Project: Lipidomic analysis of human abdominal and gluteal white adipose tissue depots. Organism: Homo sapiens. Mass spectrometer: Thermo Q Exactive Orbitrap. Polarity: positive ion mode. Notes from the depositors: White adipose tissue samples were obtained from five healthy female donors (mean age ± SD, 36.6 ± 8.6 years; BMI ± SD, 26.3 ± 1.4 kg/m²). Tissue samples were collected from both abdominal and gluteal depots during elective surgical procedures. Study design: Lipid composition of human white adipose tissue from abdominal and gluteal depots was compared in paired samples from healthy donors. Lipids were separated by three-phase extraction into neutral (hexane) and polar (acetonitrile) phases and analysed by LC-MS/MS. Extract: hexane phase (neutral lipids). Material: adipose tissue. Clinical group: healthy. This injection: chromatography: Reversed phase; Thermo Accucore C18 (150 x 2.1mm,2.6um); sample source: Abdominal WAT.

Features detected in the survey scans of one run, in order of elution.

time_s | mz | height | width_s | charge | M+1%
1329 | 589.521 | 4.4e5 | 13 | - | -
1329 | 817.767 | 4.1e5 | 18 | - | -
1329 | 420.333 | 3.0e5 | 50 | - | -
1332 | 563.541 | 1.5e6 | 18 | 1 | 57
1332 | 968.864 | 8.5e5 | 45 | 1 | 71
1332 | 371.316 | 4.8e5 | 34 | - | -
1332 | 570.458 | 4.4e5 | 39 | - | -
1332 | 973.863 | 4.4e5 | 11 | - | -
1332 | 921.861 | 4.1e5 | 18 | - | -
1332 | 279.160 | 3.7e5 | 29 | - | -
1332 | 792.710 | 3.6e5 | 24 | - | -
1332 | 975.761 | 3.6e5 | 16 | - | -
1334 | 813.733 | 1.3e6 | 13 | 1 | 64
1334 | 846.756 | 1.2e6 | 29 | - | -
1334 | 791.751 | 8.1e5 | 16 | 1 | 69
1334 | 509.494 | 7.4e5 | 13 | - | -
1334 | 537.489 | 6.7e5 | 11 | - | -
1334 | 424.364 | 4.7e5 | 644 | - | -
1334 | 859.715 | 4.2e5 | 11 | - | -
1334 | 556.443 | 3.6e5 | 84 | - | -
1334 | 618.350 | 3.5e5 | 21 | - | -
1334 | 766.695 | 3.4e5 | 21 | - | -
1334 | 496.422 | 3.1e5 | 26 | - | -
1334 | 343.296 | 3.0e5 | 32 | - | -
1334 | 819.730 | 3.0e5 | 18 | - | -
1334 | 291.254 | 2.3e5 | 16 | - | -
1334 | 273.168 | 2.2e5 | 26 | - | -
1337 | 872.808 | 1.7e6 | 21 | 1 | 58
1337 | 796.741 | 1.2e6 | 42 | 1 | 60
1337 | 820.740 | 1.2e6 | 50 | - | -
1337 | 933.790 | 9.6e5 | 11 | 1 | 75
1337 | 392.288 | 8.1e5 | 29 | - | -
1337 | 794.762 | 6.9e5 | 16 | - | -
1337 | 924.844 | 6.4e5 | 11 | 1 | 44
1337 | 508.386 | 4.8e5 | 103 | - | -
1337 | 327.079 | 4.5e5 | 26 | - | -
1337 | 840.756 | 4.3e5 | 26 | - | -
1337 | 329.006 | 4.3e5 | 32 | - | -
1337 | 561.526 | 3.9e5 | 21 | - | -
1337 | 309.228 | 2.7e5 | 18 | - | -
1337 | 383.205 | 2.2e5 | 13 | - | -
1340 | 937.744 | 1.4e6 | 16 | 1 | 71
1340 | 841.732 | 9.3e5 | 11 | 1 | 54
1340 | 563.504 | 8.0e5 | 18 | - | -
1340 | 362.226 | 4.0e5 | 180 | - | -
1340 | 327.009 | 3.4e5 | 29 | - | -
1340 | 305.304 | 3.2e5 | 26 | - | -
1340 | 259.154 | 3.0e5 | 103 | - | -
1340 | 531.409 | 2.1e5 | 18 | - | -
1342 | 885.730 | 1.5e6 | 16 | 1 | 72
1342 | 313.144 | 4.2e5 | 29 | - | -
1342 | 597.442 | 2.7e5 | 18 | - | -
1345 | 537.525 | 1.3e6 | 16 | - | -
1345 | 820.777 | 1.2e6 | 16 | 1 | 73
1345 | 822.791 | 1.1e6 | 16 | 1 | 54
1345 | 939.856 | 5.4e5 | 18 | - | -
1345 | 552.412 | 4.9e5 | 39 | - | -
1345 | 1071.776 | 4.5e5 | 13 | - | -
1345 | 327.254 | 3.7e5 | 34 | - | -
1345 | 332.332 | 3.7e5 | 29 | - | -
1345 | 544.459 | 3.2e5 | 42 | - | -
1345 | 299.259 | 2.4e5 | 26 | - | -
1347 | 970.882 | 7.6e5 | 16 | 1 | 87
1347 | 994.763 | 5.1e5 | 11 | - | -
1347 | 610.542 | 3.7e5 | 39 | - | -
1347 | 613.560 | 3.3e5 | 37 | - | -
1347 | 399.252 | 3.0e5 | 26 | - | -
1347 | 540.448 | 2.8e5 | 26 | - | -
1347 | 281.248 | 2.7e5 | 37 | - | -
1347 | 354.286 | 2.6e5 | 34 | - | -
1347 | 654.567 | 2.5e5 | 24 | - | -
1350 | 848.807 | 1.4e6 | 16 | 1 | 72
1350 | 794.725 | 7.4e5 | 39 | - | -
1350 | 251.047 | 4.5e5 | 29 | - | -
1350 | 452.396 | 3.3e5 | 21 | - | -
1350 | 584.526 | 3.0e5 | 24 | - | -
1350 | 439.383 | 2.4e5 | 26 | - | -
1358 | 976.887 | 7.1e5 | 21 | - | -
1358 | 526.433 | 5.7e5 | 610 | - | -
1358 | 684.491 | 4.9e5 | 42 | - | -
1361 | 614.484 | 3.4e5 | 40 | - | -
1369 | 601.520 | 3.8e5 | 27 | - | -
1371 | 950.872 | 7.1e5 | 8 | - | -
1371 | 549.489 | 3.4e5 | 50 | - | -
1374 | 878.985 | 1.2e6 | 27 | - | -
1374 | 821.744 | 6.7e5 | 315 | - | -
1374 | 596.438 | 5.9e5 | 247 | - | -
1374 | 613.561 | 4.7e5 | 53 | - | -
1374 | 368.426 | 3.9e5 | 116 | - | -
1379 | 1019.745 | 5.1e5 | 29 | - | -
1379 | 502.375 | 2.8e5 | 40 | - | -
1382 | 971.886 | 1.3e6 | 45 | - | -
1382 | 839.752 | 7.7e5 | 13 | - | -
1382 | 796.775 | 6.7e5 | 8 | - | -
1382 | 589.556 | 6.4e5 | 21 | 1 | 58
1382 | 378.249 | 5.8e5 | 193 | - | -
1382 | 608.571 | 3.4e5 | 21 | - | -
1382 | 917.796 | 2.9e5 | 24 | - | -
1385 | 845.800 | 1.0e6 | 13 | - | -
1385 | 1008.894 | 8.2e5 | 74 | - | -
1385 | 570.459 | 4.2e5 | 594 | - | -
1387 | 983.883 | 1.4e6 | 45 | - | -
1387 | 993.732 | 5.9e5 | 16 | 1 | 59
1387 | 1126.995 | 4.2e5 | 32 | 1 | 75
1387 | 924.855 | 4.2e5 | 16 | - | -
1387 | 684.490 | 3.9e5 | 154 | - | -
1387 | 420.333 | 3.3e5 | 173 | - | -
1387 | 1034.914 | 2.8e5 | 21 | - | -
1387 | 540.448 | 2.8e5 | 586 | - | -
1390 | 361.223 | 1.7e6 | 244 | - | -
1390 | 926.750 | 1.7e6 | 13 | - | -
1390 | 854.724 | 8.9e5 | 16 | - | -
1390 | 854.741 | 5.9e5 | 11 | - | -
1390 | 523.474 | 4.5e5 | 16 | - | -
1390 | 1100.978 | 4.0e5 | 21 | 1 | 73
1390 | 674.413 | 2.4e5 | 578 | - | -
1390 | 530.406 | 2.2e5 | 53 | - | -
1392 | 895.773 | 1.0e6 | 16 | 1 | 76
1392 | 915.717 | 6.4e5 | 16 | 1 | 66
1392 | 1009.899 | 6.4e5 | 34 | - | -
1392 | 813.734 | 5.2e5 | 10 | - | -
1392 | 942.737 | 5.0e5 | 24 | - | -
1392 | 394.354 | 4.9e5 | 586 | - | -
1392 | 991.793 | 3.6e5 | 21 | 1 | 98
1392 | 943.853 | 3.5e5 | 24 | - | -
1392 | 253.217 | 2.4e5 | 50 | - | -
1395 | 591.572 | 9.9e5 | 21 | - | -
1395 | 565.521 | 8.2e5 | 13 | - | -
1395 | 796.740 | 8.0e5 | 47 | 1 | 62
1395 | 980.865 | 7.0e5 | 13 | 1 | 66
1395 | 1036.926 | 6.9e5 | 37 | 1 | 64
1395 | 939.778 | 5.9e5 | 16 | 1 | 64
1395 | 890.780 | 2.8e5 | 18 | - | -
1395 | 793.713 | 2.3e5 | 18 | - | -
1395 | 759.225 | 2.1e5 | 21 | - | -
1395 | 572.490 | 1.9e5 | 296 | - | -
1398 | 959.986 | 7.3e5 | 13 | - | -
1398 | 949.820 | 6.9e5 | 18 | 1 | 74
1398 | 959.802 | 5.4e5 | 16 | - | -
1398 | 887.748 | 5.3e5 | 11 | - | -
1398 | 959.966 | 4.9e5 | 11 | - | -
1398 | 909.752 | 2.6e5 | 13 | - | -
1398 | 270.978 | 1.4e5 | 34 | - | -
1400 | 965.777 | 1.4e6 | 13 | 1 | 63
1400 | 958.778 | 9.9e5 | 16 | 1 | 78
1400 | 593.551 | 9.7e5 | 16 | 1 | 42
1400 | 1031.823 | 7.4e5 | 16 | 1 | 73
1400 | 980.815 | 7.3e5 | 21 | - | -
1400 | 794.725 | 5.3e5 | 368 | - | -
1400 | 619.567 | 3.9e5 | 29 | - | -
1400 | 823.796 | 3.7e5 | 13 | - | -
1400 | 882.762 | 3.1e5 | 34 | - | -
1400 | 956.753 | 2.6e5 | 11 | - | -
1400 | 550.493 | 1.6e5 | 16 | - | -
1403 | 913.764 | 1.7e6 | 16 | 1 | 68
1403 | 869.759 | 1.5e6 | 13 | 1 | 63
1403 | 591.536 | 7.9e5 | 16 | 1 | 49
1403 | 982.767 | 3.1e5 | 11 | - | -
1403 | 350.327 | 2.3e5 | 573 | - | -
1403 | 536.168 | 1.7e5 | 40 | - | -
1406 | 430.915 | 9.0e5 | 37 | - | -
1406 | 498.902 | 4.8e5 | 37 | - | -
1406 | 659.598 | 4.3e5 | 21 | 1 | 50
1406 | 829.725 | 3.7e5 | 32 | - | -
1406 | 1033.764 | 3.3e5 | 11 | - | -
1406 | 420.886 | 3.1e5 | 29 | - | -
1406 | 907.775 | 2.7e5 | 21 | - | -
1406 | 328.082 | 1.8e5 | 29 | - | -
1408 | 940.870 | 1.7e6 | 16 | 1 | 72
1408 | 362.927 | 6.9e5 | 40 | - | -
1408 | 512.417 | 3.7e5 | 592 | - | -
1408 | 566.890 | 3.6e5 | 32 | - | -
1408 | 284.332 | 2.8e5 | 212 | - | -
1408 | 447.348 | 2.4e5 | 53 | - | -
1408 | 624.848 | 2.1e5 | 21 | - | -
1408 | 293.196 | 1.8e5 | 32 | - | -
1408 | 313.366 | 1.6e5 | 573 | - | -
1408 | 545.461 | 1.4e5 | 21 | - | -
1411 | 565.556 | 6.5e5 | 21 | 1 | 42
1411 | 1005.928 | 3.4e5 | 21 | - | -
1411 | 618.350 | 3.0e5 | 592 | - | -
1411 | 1133.966 | 2.3e5 | 32 | - | -
1414 | 793.764 | 9.6e5 | 16 | 1 | 63
1414 | 631.567 | 9.3e5 | 16 | 1 | 52
1414 | 1141.790 | 5.8e5 | 21 | 1 | 79
1414 | 438.380 | 5.7e5 | 636 | 1 | 27
1414 | 1181.044 | 4.1e5 | 42 | - | -
1414 | 996.895 | 3.6e5 | 50 | - | -
1414 | 1063.769 | 2.8e5 | 16 | - | -
1414 | 989.932 | 2.7e5 | 16 | - | -
1414 | 728.517 | 2.4e5 | 47 | - | -
1414 | 280.163 | 2.2e5 | 24 | - | -
1414 | 257.190 | 2.0e5 | 29 | - | -
1414 | 504.391 | 1.5e5 | 48 | - | -
1414 | 475.310 | 1.4e5 | 29 | - | -
1416 | 876.840 | 1.5e6 | 18 | 1 | 58
1416 | 995.783 | 9.0e5 | 21 | - | -
1416 | 1073.791 | 8.8e5 | 21 | 1 | 62
1416 | 933.687 | 4.0e5 | 13 | - | -
1416 | 419.248 | 3.8e5 | 594 | - | -
1416 | 681.486 | 1.7e5 | 16 | - | -
1419 | 1129.014 | 9.4e5 | 32 | 1 | 70
1419 | 1004.915 | 6.6e5 | 16 | - | -
1419 | 1022.792 | 6.2e5 | 21 | 1 | 62
1419 | 997.784 | 4.8e5 | 37 | 1 | 51
1419 | 818.725 | 3.3e5 | 26 | 1 | 63
1419 | 766.693 | 2.5e5 | 261 | 1 | 74
1419 | 1131.758 | 2.3e5 | 16 | - | -
1419 | 844.744 | 2.1e5 | 18 | - | -
1421 | 603.535 | 1.6e6 | 13 | 1 | 44
1421 | 824.808 | 1.0e6 | 13 | 1 | 59
1421 | 383.205 | 4.9e5 | 42 | - | -
1421 | 758.223 | 3.1e5 | 53 | - | -
1421 | 792.709 | 2.8e5 | 274 | - | -
1421 | 1064.769 | 2.7e5 | 32 | - | -
1421 | 1182.047 | 2.6e5 | 34 | - | -
1421 | 352.898 | 2.4e5 | 34 | - | -
1421 | 1159.980 | 2.2e5 | 21 | - | -
1421 | 288.254 | 1.2e5 | 13 | - | -
1424 | 977.851 | 8.3e5 | 11 | - | -
1424 | 966.886 | 6.0e5 | 32 | 1 | 79
1424 | 1102.997 | 5.0e5 | 45 | - | -
1424 | 969.903 | 3.9e5 | 11 | - | -
1424 | 1076.978 | 3.1e5 | 42 | 1 | 62
1424 | 1062.947 | 2.1e5 | 16 | - | -
1427 | 664.459 | 3.9e5 | 631 | - | -
1427 | 312.327 | 2.1e5 | 560 | - | -
1427 | 837.777 | 1.9e5 | 16 | - | -
1427 | 500.396 | 1.4e5 | 24 | - | -
1427 | 340.293 | 1.3e5 | 26 | - | -
1429 | 1047.782 | 1.1e6 | 21 | 1 | 62
1429 | 396.368 | 3.0e5 | 565 | - | -
1429 | 1132.756 | 2.3e5 | 19 | - | -
1432 | 978.908 | 9.0e5 | 19 | 1 | 71
1432 | 908.025 | 4.2e5 | 13 | - | -
1432 | 838.786 | 3.5e5 | 45 | - | -
1432 | 600.469 | 2.3e5 | 573 | - | -
1432 | 759.224 | 1.9e5 | 536 | - | -
1432 | 724.610 | 1.5e5 | 19 | - | -
1435 | 969.765 | 1.2e6 | 19 | 1 | 62
1435 | 906.704 | 1.1e6 | 19 | 1 | 76
1435 | 1155.029 | 8.6e5 | 42 | 1 | 82
1435 | 996.781 | 8.2e5 | 34 | - | -
1435 | 1115.770 | 7.0e5 | 21 | 1 | 75
1435 | 1104.001 | 4.1e5 | 40 | - | -
1435 | 1037.753 | 3.5e5 | 24 | - | -
1435 | 1106.742 | 2.8e5 | 21 | - | -
1435 | 1105.737 | 2.2e5 | 19 | - | -
1435 | 488.359 | 1.6e5 | 48 | - | -
1435 | 285.207 | 1.2e5 | 32 | - | -
1437 | 1183.756 | 2.7e5 | 21 | - | -
1437 | 766.657 | 2.1e5 | 168 | - | -
1440 | 867.780 | 1.2e6 | 13 | 1 | 61
1440 | 341.306 | 3.7e5 | 570 | - | -
1440 | 639.577 | 2.9e5 | 429 | - | -
1440 | 685.205 | 2.6e5 | 562 | - | -
1443 | 824.809 | 1.2e6 | 13 | - | -
1443 | 464.359 | 3.4e5 | 228 | - | -
1443 | 252.189 | 1.6e5 | 40 | - | -
1445 | 591.572 | 1.4e6 | 26 | 1 | 41
1445 | 873.829 | 6.4e5 | 13 | 1 | 64
1445 | 1008.897 | 3.2e5 | 11 | - | -
1445 | 1037.932 | 2.6e5 | 19 | - | -
1445 | 265.217 | 1.5e5 | 13 | - | -
1445 | 819.729 | 1.4e5 | 64 | - | -
1448 | 1021.765 | 7.4e5 | 13 | 1 | 65
1448 | 544.459 | 5.6e5 | 422 | 1 | 31
1448 | 881.722 | 5.4e5 | 11 | - | -
1448 | 952.890 | 5.1e5 | 16 | 1 | 55
1448 | 1089.751 | 3.6e5 | 16 | 1 | 69
1448 | 967.810 | 2.7e5 | 26 | 1 | 89
1448 | 365.106 | 1.7e5 | 37 | - | -
1448 | 255.159 | 1.5e5 | 40 | - | -
1448 | 319.285 | 1.4e5 | 37 | - | -
1448 | 619.604 | 1.3e5 | 13 | - | -
1451 | 881.910 | 8.5e5 | 16 | - | -
1451 | 943.747 | 7.4e5 | 13 | 1 | 53
1451 | 1040.997 | 6.2e5 | 29 | 1 | 73
1451 | 978.855 | 5.9e5 | 21 | - | -
1451 | 923.805 | 5.7e5 | 19 | 1 | 75
1451 | 1059.853 | 3.7e5 | 18 | 1 | 62
1451 | 728.518 | 2.2e5 | 134 | - | -
1451 | 586.542 | 2.2e5 | 531 | - | -
1451 | 265.180 | 1.8e5 | 578 | - | -
1453 | 1017.882 | 8.2e5 | 24 | 1 | 66
1453 | 551.504 | 6.8e5 | 21 | 1 | 34
1453 | 474.307 | 4.9e5 | 639 | - | -
1453 | 1038.940 | 4.9e5 | 29 | 1 | 64
1453 | 680.482 | 3.1e5 | 576 | 1 | 58
1453 | 902.855 | 3.0e5 | 13 | - | -
1453 | 285.243 | 2.4e5 | 576 | - | -
1453 | 930.887 | 2.3e5 | 34 | - | -
1453 | 658.511 | 2.3e5 | 552 | - | -
1453 | 1117.010 | 2.0e5 | 11 | - | -
1456 | 847.813 | 1.0e6 | 16 | 1 | 53
1456 | 841.763 | 5.9e5 | 16 | 1 | 50
1456 | 566.559 | 5.4e5 | 13 | - | -
1456 | 1183.060 | 5.0e5 | 29 | 1 | 85
1456 | 593.551 | 3.2e5 | 11 | - | -
1456 | 354.286 | 2.5e5 | 578 | - | -
1456 | 916.788 | 2.0e5 | 13 | - | -
1456 | 640.588 | 1.5e5 | 520 | - | -
1459 | 1067.013 | 4.0e5 | 24 | 1 | 76
1459 | 1014.981 | 3.3e5 | 13 | 1 | 99
1461 | 941.795 | 1.1e6 | 16 | 1 | 58
1461 | 968.902 | 9.1e5 | 18 | 1 | 78
1461 | 1131.025 | 7.7e5 | 50 | 1 | 83
1461 | 517.431 | 3.7e5 | 634 | - | -
1461 | 947.841 | 3.6e5 | 29 | 1 | 44
1461 | 993.810 | 2.9e5 | 13 | 1 | 75
1461 | 834.757 | 2.1e5 | 137 | - | -
1461 | 891.822 | 1.8e5 | 129 | - | -
1461 | 536.166 | 1.5e5 | 13 | - | -
1464 | 897.789 | 1.5e6 | 13 | 1 | 78
1464 | 846.756 | 8.7e5 | 323 | - | -
1464 | 488.396 | 6.5e5 | 584 | - | -
1464 | 876.839 | 4.8e5 | 19 | 1 | 69
1464 | 1135.979 | 3.5e5 | 48 | - | -
1464 | 584.526 | 2.9e5 | 592 | - | -
1464 | 393.290 | 2.3e5 | 34 | - | -
1464 | 1188.016 | 1.8e5 | 16 | - | -
1464 | 388.343 | 1.5e5 | 40 | - | -
1466 | 1157.042 | 1.1e6 | 34 | 1 | 79
1466 | 878.856 | 9.0e5 | 16 | 1 | 62
1466 | 300.290 | 2.8e5 | 592 | - | -
1466 | 768.708 | 2.5e5 | 315 | - | -
1466 | 342.373 | 1.4e5 | 13 | - | -
1469 | 960.794 | 9.1e5 | 21 | 1 | 67
1469 | 1162.000 | 5.9e5 | 26 | 1 | 63
1469 | 960.815 | 5.8e5 | 21 | 1 | 71
1469 | 1023.812 | 3.2e5 | 19 | - | -
1469 | 403.234 | 2.9e5 | 576 | - | -
1469 | 1169.816 | 2.1e5 | 13 | - | -
1472 | 1033.839 | 8.5e5 | 21 | 1 | 77
1472 | 904.871 | 4.3e5 | 29 | 1 | 70
1472 | 661.613 | 3.6e5 | 27 | 1 | 53
1472 | 1105.010 | 3.5e5 | 42 | 1 | 90
1472 | 1101.829 | 2.8e5 | 16 | - | -
1472 | 1032.954 | 2.5e5 | 21 | - | -
1474 | 565.555 | 1.3e6 | 16 | - | -
1474 | 821.797 | 5.3e5 | 16 | 1 | 56
1474 | 961.028 | 3.6e5 | 24 | - | -
1474 | 1026.940 | 3.5e5 | 26 | 1 | 80
1474 | 859.757 | 3.2e5 | 24 | 1 | 67
1474 | 1050.827 | 2.0e5 | 19 | - | -
1474 | 965.931 | 1.5e5 | 16 | - | -
1477 | 949.855 | 1.1e6 | 21 | 1 | 77
1477 | 1007.839 | 9.7e5 | 13 | 1 | 64
1477 | 921.827 | 7.7e5 | 19 | 1 | 67
1477 | 975.870 | 4.7e5 | 13 | 1 | 66
1477 | 283.264 | 3.3e5 | 581 | - | -
1477 | 1164.006 | 1.6e5 | 24 | - | -
1480 | 915.777 | 3.3e5 | 16 | 1 | 66
1480 | 890.819 | 2.8e5 | 225 | - | -
1480 | 837.774 | 2.2e5 | 154 | - | -
1480 | 273.262 | 1.3e5 | 24 | - | -
1482 | 852.840 | 4.1e5 | 16 | 1 | 61
1482 | 866.814 | 2.7e5 | 45 | 1 | 61
1482 | 1136.989 | 2.2e5 | 42 | - | -
1482 | 308.280 | 1.4e5 | 483 | - | -
1482 | 571.462 | 1.3e5 | 29 | - | -
1485 | 1006.938 | 3.7e5 | 16 | 1 | 62
1485 | 935.757 | 2.6e5 | 13 | - | -
1485 | 883.809 | 1.8e5 | 13 | - | -
1488 | 1007.824 | 1.2e6 | 13 | 1 | 74
1488 | 605.551 | 6.8e5 | 16 | 1 | 43
1488 | 633.581 | 5.2e5 | 19 | 1 | 47
1488 | 997.797 | 4.6e5 | 16 | 1 | 49
1488 | 1075.807 | 4.2e5 | 16 | 1 | 55
1488 | 862.788 | 3.7e5 | 278 | 1 | 62
1488 | 635.597 | 3.7e5 | 16 | - | -
1488 | 1024.817 | 3.3e5 | 34 | 1 | 67
1488 | 1143.790 | 2.5e5 | 11 | - | -
1488 | 429.373 | 1.9e5 | 144 | - | -
1488 | 1144.809 | 1.7e5 | 11 | - | -
1488 | 991.936 | 1.6e5 | 26 | - | -
1488 | 285.206 | 1.4e5 | 48 | - | -
1490 | 838.786 | 1.9e5 | 87 | - | -
1493 | 702.865 | 2.6e5 | 167 | - | -
1493 | 651.336 | 1.4e5 | 35 | - | -
1495 | 895.810 | 1.4e6 | 16 | 1 | 54
1495 | 343.132 | 2.2e5 | 219 | - | -
1495 | 903.747 | 1.1e5 | 32 | - | -
1498 | 516.427 | 1.1e6 | 589 | - | -
1498 | 995.839 | 6.7e5 | 16 | 1 | 71
1498 | 312.363 | 6.0e5 | 584 | - | -
1498 | 357.148 | 4.2e5 | 238 | - | -
1498 | 829.727 | 3.4e5 | 262 | 1 | 53
1498 | 770.852 | 1.8e5 | 151 | - | -
1498 | 385.179 | 1.6e5 | 192 | - | -
1498 | 952.836 | 1.6e5 | 16 | - | -
1498 | 951.829 | 1.6e5 | 13 | - | -
1498 | 370.296 | 1.4e5 | 480 | - | -
1501 | 1005.883 | 9.8e5 | 16 | 1 | 75
1501 | 1040.959 | 8.7e5 | 21 | 1 | 78
1501 | 1069.027 | 7.7e5 | 16 | 1 | 81
1501 | 1091.011 | 3.5e5 | 13 | 1 | 70
1501 | 371.163 | 3.4e5 | 235 | - | -
1501 | 884.777 | 3.3e5 | 268 | - | -
1501 | 1185.077 | 2.8e5 | 46 | 1 | 86
